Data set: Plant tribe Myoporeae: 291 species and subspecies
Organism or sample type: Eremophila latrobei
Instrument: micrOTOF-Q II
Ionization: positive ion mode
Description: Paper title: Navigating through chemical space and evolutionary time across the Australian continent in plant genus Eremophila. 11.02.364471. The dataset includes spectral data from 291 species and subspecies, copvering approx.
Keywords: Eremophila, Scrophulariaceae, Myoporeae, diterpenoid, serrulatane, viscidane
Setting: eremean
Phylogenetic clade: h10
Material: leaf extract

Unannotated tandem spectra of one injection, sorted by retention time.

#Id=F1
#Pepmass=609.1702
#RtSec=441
mz	relative abundance
71.0504	5
85.0285	6
129.0601	7
207.0656	27
221.0669	3
301.0708	100
302.0727	22
591.3207	4

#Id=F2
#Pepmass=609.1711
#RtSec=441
mz	relative abundance
85.0305	11
129.0493	5
147.0644	6
207.0623	20
207.1158	6
301.0704	100
302.0793	10
303.0732	4
463.1360	4

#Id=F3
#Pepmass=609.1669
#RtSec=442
mz	relative abundance
71.0454	3
85.0296	8
129.0534	4
145.0443	3
147.0602	4
175.0450	2
207.0631	12
301.0699	100
302.0735	16
303.0601	3
463.1291	5

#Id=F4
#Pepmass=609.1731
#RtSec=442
mz	relative abundance
71.0461	11
85.0301	4
129.0547	7
129.0990	2
147.0641	3
207.0647	13
225.1545	2
239.1765	2
301.0697	100
302.0740	17
463.1219	3
464.1311	2
492.3051	3

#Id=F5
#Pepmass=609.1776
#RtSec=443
mz	relative abundance
71.0490	3
85.0284	5
129.0538	6
207.0667	20
301.0722	100
301.2189	3
302.0749	22
303.0961	2
369.1298	2
463.1118	2

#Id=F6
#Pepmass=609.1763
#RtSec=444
mz	relative abundance
71.0473	7
85.0277	10
129.0532	8
147.0661	3
169.0542	3
207.0650	18
225.1435	3
263.1232	2
269.2007	2
301.0703	100
302.0719	22
463.1166	2

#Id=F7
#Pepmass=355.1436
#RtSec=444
mz	relative abundance
133.0627	10
136.0520	20
151.0746	100
152.0756	10
161.0568	24
172.0582	9
175.0737	32
187.0727	24
262.0965	14
265.1227	21
266.1428	9
275.1003	9
278.1188	7
291.0966	11
293.1106	7
294.1194	16
306.1250	17
325.1415	12

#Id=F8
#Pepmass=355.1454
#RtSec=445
mz	relative abundance
105.0687	8
136.0543	10
137.0561	7
151.0756	100
152.0782	13
159.0727	7
161.0570	21
175.0746	29
187.0741	29
199.0793	15
263.1056	9
265.1228	18
266.1277	7
291.1026	10
293.1185	12
294.1186	8
306.1232	21
325.1445	11

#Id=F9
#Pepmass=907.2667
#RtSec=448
mz	relative abundance
115.1180	3
207.0631	100
208.0646	13
249.1106	2
267.0912	3
369.1196	19
370.1148	4
503.1688	2
701.2656	2

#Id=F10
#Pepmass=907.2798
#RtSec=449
mz	relative abundance
171.1138	3
207.0663	100
208.0669	15
209.1068	3
225.0774	6
277.0618	3
369.1193	22
370.1085	3
419.2787	3
421.1163	4

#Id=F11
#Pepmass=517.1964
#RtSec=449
mz	relative abundance
85.0276	12
127.0368	13
151.0741	100
152.0803	15
161.0600	17
175.0754	68
176.0783	9
177.0892	15
187.0737	21
199.0739	9
207.0640	29
293.1206	20
306.1310	12
325.1427	40
326.1611	12
337.1459	24
338.1427	13
339.1728	10

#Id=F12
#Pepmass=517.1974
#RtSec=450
mz	relative abundance
85.0259	11
136.0529	7
145.0524	6
151.0745	100
152.0803	16
161.0552	10
175.0759	51
176.0781	12
177.0881	16
187.0798	8
207.0654	17
293.1219	15
305.1143	9
306.1228	10
325.1429	28
326.1479	13
337.1440	31
338.1477	9

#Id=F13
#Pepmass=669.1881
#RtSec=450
mz	relative abundance
71.0486	3
85.0279	7
149.0916	3
207.0651	6
307.2968	3
309.1304	3
351.1206	3
361.0920	100
362.0952	16
363.0990	4
523.1373	14
524.1382	4
606.4590	3

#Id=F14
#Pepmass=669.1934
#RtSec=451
mz	relative abundance
85.0276	4
129.0507	9
207.0650	3
361.0912	100
362.0981	19
363.0953	3
523.1451	11

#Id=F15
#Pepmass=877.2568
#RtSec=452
mz	relative abundance
207.0640	100
208.0710	13
208.1404	4
209.0646	4
369.1160	32
370.1227	7
444.2136	4
583.1663	5

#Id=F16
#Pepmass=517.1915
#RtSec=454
mz	relative abundance
85.0267	10
105.0790	7
127.0354	8
151.0742	100
152.0773	8
161.0571	15
175.0746	56
177.0910	9
187.0732	8
199.0767	12
293.1140	25
305.1208	9
306.1254	11
310.1184	7
325.1436	30
337.1384	26
337.1934	15
338.1600	6

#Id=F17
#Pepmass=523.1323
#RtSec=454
mz	relative abundance
85.0285	6
127.0403	7
133.0663	4
147.1179	4
151.1485	3
207.0627	14
233.1414	4
346.0666	5
361.0909	100
361.6811	4
362.0964	13
363.1026	6

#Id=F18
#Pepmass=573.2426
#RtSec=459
mz	relative abundance
169.1274	7
187.1316	11
187.1797	5
207.0649	100
208.0651	18
209.0686	5
351.1137	7
369.1162	23
370.1202	11
536.7152	5

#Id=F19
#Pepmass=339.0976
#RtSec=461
mz	relative abundance
97.0305	8
117.0317	5
137.0556	13
145.0307	19
146.0356	5
163.0725	5
177.0537	100
178.0613	9
297.1391	6

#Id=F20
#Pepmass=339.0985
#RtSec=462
mz	relative abundance
97.0241	9
109.0950	4
117.0337	5
119.0829	4
145.0278	39
161.0594	5
177.0542	100
178.0567	18
219.1189	4
321.1414	4

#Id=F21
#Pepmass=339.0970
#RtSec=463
mz	relative abundance
69.0296	5
81.0315	6
97.0267	12
137.0861	7
145.0285	29
146.0277	4
149.1001	4
157.1012	4
177.0522	100
178.0566	13
179.0773	5
195.0714	5

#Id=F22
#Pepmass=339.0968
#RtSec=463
mz	relative abundance
95.0488	4
97.0307	8
99.0407	7
117.0330	5
137.0571	7
145.0255	44
146.0308	6
147.0411	5
175.0372	5
177.0527	100
177.1217	6
178.0561	13
179.0631	7
187.0691	4
207.0686	4
241.2014	5

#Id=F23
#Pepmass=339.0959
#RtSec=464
mz	relative abundance
81.0326	5
85.0359	5
97.0250	8
105.0719	4
117.0295	5
137.0591	6
145.0281	29
146.0336	6
149.0562	7
177.0549	100
178.0538	11
178.0789	7
179.0615	9

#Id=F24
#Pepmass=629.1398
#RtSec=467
mz	relative abundance
97.0306	4
121.0269	100
122.0332	6
127.0366	4
139.0378	17
145.0456	2
207.0654	3
223.0849	2
265.0699	17
266.0690	4
283.0797	12
284.0865	4
325.9780	2
347.0768	73
348.0792	15
349.1013	2
390.0782	2

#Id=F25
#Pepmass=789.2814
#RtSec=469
mz	relative abundance
207.0632	100
208.0655	9
233.1372	9
249.1100	92
250.1122	17
267.1184	18
353.1768	4
369.1198	38
370.1145	11
371.1229	6
385.1136	7
385.1619	5
455.1673	22
456.1659	7
484.6603	4
558.4886	4

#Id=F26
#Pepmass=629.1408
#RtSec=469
mz	relative abundance
81.0301	2
97.0301	3
109.0309	3
121.0284	100
122.0311	9
127.0399	4
139.0392	12
145.0245	2
145.0610	2
177.0421	2
207.0650	4
265.0698	27
266.0752	5
283.0829	13
284.0862	2
347.0739	95
348.0825	16
349.0857	3

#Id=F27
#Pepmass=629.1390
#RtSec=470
mz	relative abundance
85.0274	2
97.0307	5
109.0284	2
121.0286	100
122.0288	6
127.0385	4
139.0386	26
141.0272	1
145.0512	2
193.0447	1
207.0661	3
265.0711	23
266.0763	3
283.0831	13
284.0807	3
347.0766	89
348.0789	18
349.0787	3

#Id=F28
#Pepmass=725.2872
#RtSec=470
mz	relative abundance
97.0291	22
167.0347	76
168.0383	5
181.0636	4
207.0659	100
207.1382	22
208.0622	8
275.0884	16
275.1406	6
303.0843	8
321.0950	68
322.1013	13
323.1170	4
339.1098	29
340.1088	5
341.1384	7
342.1317	4
369.1449	8

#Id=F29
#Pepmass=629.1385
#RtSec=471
mz	relative abundance
85.0286	2
97.0280	4
109.0298	2
121.0282	100
122.0295	7
127.0388	3
128.0444	2
139.0381	14
140.0448	2
145.0479	4
207.0663	2
225.9390	2
265.0717	25
266.0799	4
283.0845	12
284.0791	4
347.0736	83
348.0768	17

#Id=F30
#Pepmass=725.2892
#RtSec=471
mz	relative abundance
97.0283	27
155.0695	6
167.0323	73
168.0374	12
207.0650	100
207.1398	19
208.0699	12
225.1478	5
275.0892	9
276.0909	5
303.0918	12
321.0958	94
321.2388	5
322.1018	14
339.1098	31
340.1100	10
341.1424	8
369.1263	4

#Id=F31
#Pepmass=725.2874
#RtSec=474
mz	relative abundance
97.0289	24
155.0694	3
167.0346	67
168.0367	9
181.0516	3
189.1260	3
207.0647	100
207.1373	21
208.0679	12
225.1451	4
275.0952	15
303.0830	9
321.0966	89
322.0976	17
323.0963	3
339.1074	33
340.1109	8
369.1114	4

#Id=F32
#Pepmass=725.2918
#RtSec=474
mz	relative abundance
97.0280	28
149.0945	3
155.0681	4
167.0336	78
168.0381	9
207.0644	100
207.1393	21
208.0688	11
208.1431	5
225.1457	4
275.0957	10
303.0894	8
304.0867	3
321.0975	85
322.1010	16
339.1093	32
340.1104	10
369.1132	4

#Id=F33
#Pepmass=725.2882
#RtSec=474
mz	relative abundance
97.0287	21
155.0685	5
167.0331	57
168.0390	9
207.0646	100
207.1365	16
208.0661	12
208.1349	3
225.1411	4
275.0911	14
276.0898	3
303.0902	7
304.0867	3
321.0975	70
322.1103	9
339.1078	32
340.1182	8
369.1131	3

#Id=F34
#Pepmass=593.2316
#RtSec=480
mz	relative abundance
121.0713	5
175.0674	6
207.0644	100
208.0680	10
285.0761	30
369.1133	12
447.1389	22
448.1286	5

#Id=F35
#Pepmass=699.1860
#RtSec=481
mz	relative abundance
207.0658	43
208.0611	11
331.0797	100
332.0835	34
369.1216	7
493.1757	5

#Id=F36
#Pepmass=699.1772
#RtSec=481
mz	relative abundance
91.0648	3
147.0450	2
207.0666	37
208.0683	2
277.1541	2
331.0807	100
331.1920	4
331.2460	2
332.0847	23
333.0884	3
369.1109	6
369.1594	3
370.1546	2
493.1332	2
519.2474	2

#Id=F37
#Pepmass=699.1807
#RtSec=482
mz	relative abundance
137.0561	1
175.0429	2
207.0641	29
208.0621	5
316.0456	1
320.8292	2
331.0806	100
332.0840	17
333.0833	2
351.1015	1
369.1196	3
462.8992	1
491.3236	1
493.1437	2
699.1835	6

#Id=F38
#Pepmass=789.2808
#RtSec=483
mz	relative abundance
175.0316	4
207.0643	100
208.0740	8
225.0701	3
249.1104	77
250.1131	17
251.1216	6
267.1283	13
268.1248	4
351.1243	3
369.1195	19
385.1443	6
403.1615	4
421.2021	4
455.1678	13
455.2309	4
456.1644	4
635.2536	4

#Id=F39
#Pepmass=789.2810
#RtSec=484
mz	relative abundance
175.0436	4
207.0641	96
208.0702	14
209.0691	4
225.0793	3
233.1178	5
249.1111	100
250.1151	18
251.1220	4
267.1229	27
268.1226	4
351.1022	5
369.1183	33
370.1359	7
385.1128	7
455.1655	24
456.1740	5
635.2206	3

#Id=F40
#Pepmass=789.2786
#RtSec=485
mz	relative abundance
111.0416	4
175.0432	4
207.0653	97
208.0766	10
233.1176	10
234.2190	4
249.1122	100
249.1997	4
250.1155	16
252.1239	4
267.1220	19
369.1150	21
370.1175	7
385.1134	11
385.1566	7
455.1666	21
456.1531	8
636.2169	4

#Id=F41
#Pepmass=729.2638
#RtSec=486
mz	relative abundance
119.0544	4
167.0306	5
177.0682	2
203.1103	2
205.0399	3
207.0642	100
207.1295	7
208.0661	11
219.1105	3
237.1425	3
321.0906	4
325.1441	3
340.0992	3
351.0986	3
369.1162	19
370.1156	6
372.1659	3
425.1805	4

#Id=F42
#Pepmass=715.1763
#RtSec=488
mz	relative abundance
207.0646	100
208.0696	16
347.0780	36
348.0815	4
369.1214	22
370.1249	4

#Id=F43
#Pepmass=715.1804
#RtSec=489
mz	relative abundance
86.0873	4
207.0635	100
208.0696	14
347.0712	52
348.0780	12
369.1256	14
370.1293	6

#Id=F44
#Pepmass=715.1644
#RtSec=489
mz	relative abundance
175.0434	5
207.0648	100
208.0659	13
347.0774	29
348.0744	6
351.1093	9
369.1226	13

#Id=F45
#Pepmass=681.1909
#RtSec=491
mz	relative abundance
175.0390	4
207.0664	100
208.0677	15
233.0936	3
233.1326	4
277.0770	7
333.1009	5
351.1088	12
352.1252	4
383.1013	15
435.0863	9
436.1089	5
457.1336	4
527.1425	8
528.1606	4
589.1270	3

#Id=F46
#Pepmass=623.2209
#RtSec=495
mz	relative abundance
149.0935	9
175.0368	3
175.0784	3
207.0642	100
208.0692	14
221.1537	2
267.0948	3
281.1339	2
290.0696	2
325.1241	7
369.1212	2
383.0987	14
399.1589	7
400.1732	2
457.1260	3

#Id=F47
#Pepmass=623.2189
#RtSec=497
mz	relative abundance
149.0988	6
175.0400	10
182.0561	3
207.0648	100
208.0691	11
209.0858	4
325.1339	5
326.1208	4
344.2183	3
383.1005	12
384.1052	4
399.1833	8

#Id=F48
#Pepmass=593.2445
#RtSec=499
mz	relative abundance
119.0583	2
175.0428	4
177.0536	4
193.0501	2
207.0643	100
208.0703	10
209.1573	2
311.1353	2
339.1547	2
345.0961	11
346.1095	2
351.1013	5
369.1216	15
370.1499	2
395.1835	2

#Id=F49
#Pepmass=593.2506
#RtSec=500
mz	relative abundance
59.0524	1
175.0354	4
177.0609	2
177.0922	1
189.1410	2
191.1351	1
207.0650	100
207.1492	2
208.0698	11
225.0730	2
285.0936	1
345.0898	5
351.1078	3
369.1193	13
370.1253	2

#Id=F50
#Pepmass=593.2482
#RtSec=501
mz	relative abundance
133.0934	1
147.0439	1
149.0935	1
175.0388	4
176.0518	1
177.0519	2
207.0657	100
208.0683	10
209.1520	2
225.0785	2
285.1523	1
351.1089	5
369.1221	13
370.1259	1
382.2961	1

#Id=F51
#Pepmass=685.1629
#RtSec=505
mz	relative abundance
175.0359	5
207.0664	100
208.0660	23
317.0597	24
351.1039	9
352.1273	5
369.0478	5
369.1077	13
499.1699	5
503.1294	6

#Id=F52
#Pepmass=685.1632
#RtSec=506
mz	relative abundance
207.0649	100
208.0679	10
263.0965	5
317.0630	21
319.0648	4
351.1048	4
369.1180	19

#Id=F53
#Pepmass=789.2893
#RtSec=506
mz	relative abundance
175.0341	6
207.0672	100
208.0617	14
233.1065	6
249.1120	96
250.1233	22
251.1229	11
252.1292	7
267.1282	22
308.1166	6
365.1815	6
369.1132	20
370.1097	6
378.1256	6
385.1202	16
455.1729	30
456.1855	14
636.2072	6

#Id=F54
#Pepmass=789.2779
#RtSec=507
mz	relative abundance
181.1366	6
207.0659	100
208.0671	11
249.1138	78
250.1139	18
251.1237	6
267.1204	20
369.1238	18
370.1197	5
376.7285	6
383.2070	6
385.1123	10
385.2076	5
386.1273	4
386.1690	5
401.1899	5
455.1750	21
456.1728	5

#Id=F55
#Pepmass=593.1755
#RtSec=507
mz	relative abundance
73.0250	2
115.0422	2
207.0645	38
208.0676	2
209.1496	2
221.0745	2
276.1536	1
299.0916	100
299.2585	2
300.0931	16
301.0892	3
351.1078	2
369.1187	5
370.1377	1

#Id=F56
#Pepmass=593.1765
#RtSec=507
mz	relative abundance
73.0259	4
85.0275	1
133.0471	2
176.0611	1
207.0641	30
208.0668	4
299.0918	100
300.0928	21
301.1012	2
369.1189	2

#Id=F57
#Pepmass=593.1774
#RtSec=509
mz	relative abundance
73.0262	3
85.0245	1
133.0524	1
161.1310	1
201.1645	4
207.0640	21
208.0688	1
219.1720	2
299.0911	100
300.0913	19
301.1118	2
351.1163	1
369.1258	3

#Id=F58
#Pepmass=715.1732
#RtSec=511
mz	relative abundance
91.0546	2
175.0400	5
191.0668	2
207.0650	100
208.0677	18
290.1590	3
309.1263	2
347.0797	21
348.0846	4
349.0722	2
351.1014	7
369.1240	14
370.1229	4
633.6801	2

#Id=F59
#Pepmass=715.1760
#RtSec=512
mz	relative abundance
81.0366	2
175.0408	6
193.0970	2
207.0647	100
208.0658	12
209.0591	2
278.0277	1
303.9052	1
347.0766	15
347.1374	3
348.0792	3
351.1064	9
352.1159	2
369.1189	14
369.3465	1
370.1181	3
403.4722	2
580.7763	1

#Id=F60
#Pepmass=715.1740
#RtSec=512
mz	relative abundance
119.0480	2
147.0479	1
175.0418	4
207.0650	100
208.0668	13
309.1082	1
347.0763	21
348.0794	4
351.1061	7
369.1159	15
370.1280	4

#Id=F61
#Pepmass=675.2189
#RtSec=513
mz	relative abundance
81.0699	21
121.1051	4
149.0944	43
150.0977	9
167.1061	48
168.1101	6
207.0658	9
227.1636	4
241.1890	4
293.1437	7
294.1494	4
311.1426	16
329.1560	18
330.1538	5
347.0740	100
348.0844	18
349.0809	3
408.1621	3

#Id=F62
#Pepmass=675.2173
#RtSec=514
mz	relative abundance
81.0697	22
82.0719	4
111.0464	3
121.1021	7
139.1165	4
149.0972	46
150.0980	9
167.1060	41
168.1064	6
207.0644	7
293.1349	10
311.1445	22
312.1534	7
329.1572	20
330.1629	4
347.0777	100
348.0831	15
349.0787	3

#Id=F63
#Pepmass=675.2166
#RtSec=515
mz	relative abundance
81.0696	22
93.0720	5
121.1001	7
139.1110	5
149.0959	61
150.0999	6
167.1060	44
168.1109	4
207.0596	3
293.1357	15
294.1429	3
311.1499	17
312.1553	4
329.1593	18
330.1762	2
347.0767	100
348.0824	16
349.0802	3

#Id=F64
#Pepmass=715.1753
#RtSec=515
mz	relative abundance
175.0370	3
175.0720	1
207.0651	100
208.0681	11
347.0775	20
348.0817	3
349.0837	1
351.1043	7
369.1135	14
370.1201	2

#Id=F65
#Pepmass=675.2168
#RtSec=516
mz	relative abundance
81.0688	20
93.0676	4
97.0277	3
111.0414	3
121.1028	7
139.1142	4
149.0957	54
150.1000	6
167.1058	46
168.1072	7
237.0718	3
293.1354	10
311.1486	21
312.1526	5
329.1613	21
330.1617	4
347.0762	100
348.0789	18

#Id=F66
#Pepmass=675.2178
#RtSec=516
mz	relative abundance
81.0692	22
111.0451	3
121.0999	8
139.1095	5
149.0958	63
150.0983	6
167.1059	52
168.1115	6
207.0619	3
237.0790	3
293.1380	12
311.1500	15
312.1519	3
329.1591	17
330.1634	4
347.0764	100
348.0793	19
349.0788	3

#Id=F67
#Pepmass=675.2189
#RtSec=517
mz	relative abundance
81.0687	23
82.0717	2
121.0985	7
139.1127	5
145.0471	2
149.0954	69
150.1004	5
167.1061	48
168.1074	4
207.0666	4
293.1367	13
294.1378	3
311.1463	14
312.1466	3
329.1581	21
330.1625	4
347.0751	100
348.0782	24

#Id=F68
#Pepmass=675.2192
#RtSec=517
mz	relative abundance
81.0702	28
93.0705	3
121.1020	4
139.1117	4
149.0949	58
150.0973	5
167.1071	42
168.1102	6
207.0651	4
293.1376	10
294.1406	4
311.1475	17
312.1543	3
329.1594	26
330.1683	3
347.0757	100
348.0801	20
349.0798	2

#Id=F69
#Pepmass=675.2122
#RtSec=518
mz	relative abundance
81.0700	26
97.0271	3
121.1018	8
139.1072	3
145.0484	3
149.0960	58
150.0978	6
167.1074	44
168.1064	7
207.0605	4
293.1431	13
311.1512	16
312.1530	3
329.1572	16
330.1634	8
347.0763	100
348.0780	22
349.0923	3

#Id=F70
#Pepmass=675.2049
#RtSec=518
mz	relative abundance
81.0695	24
111.0477	3
121.1050	3
139.1107	4
145.0457	3
149.0950	62
150.0989	6
167.1062	51
168.1087	5
207.0652	4
293.1407	9
311.1448	15
312.1461	4
329.1557	21
330.1662	4
347.0763	100
348.0796	18
349.0869	3

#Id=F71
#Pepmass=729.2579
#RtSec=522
mz	relative abundance
175.0361	2
207.0655	100
208.0657	12
219.0998	10
220.1089	2
325.1248	3
339.1797	4
351.1052	2
369.1157	15
370.1135	3
370.1567	4
425.1527	3

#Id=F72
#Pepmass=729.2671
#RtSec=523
mz	relative abundance
137.0657	4
207.0646	100
208.0690	17
219.0968	16
225.0773	5
369.1127	22
370.1201	7
385.2035	3

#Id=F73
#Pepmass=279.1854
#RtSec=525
mz	relative abundance
81.0712	24
85.0644	18
91.0536	11
93.0692	27
95.0837	19
105.0699	54
107.0865	29
117.0709	13
119.0838	43
121.0999	40
131.0873	19
133.1021	31
145.1021	62
159.1147	100
160.1182	15
161.1325	69
201.1620	61
219.1706	12

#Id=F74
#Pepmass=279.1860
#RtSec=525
mz	relative abundance
69.0715	15
81.0698	18
91.0548	12
95.0846	22
105.0712	36
107.0861	21
109.1002	16
119.0853	53
121.1001	25
131.0855	34
133.1002	19
145.0998	61
159.1158	100
160.1196	13
161.1315	66
173.1279	11
201.1645	58
202.1677	14
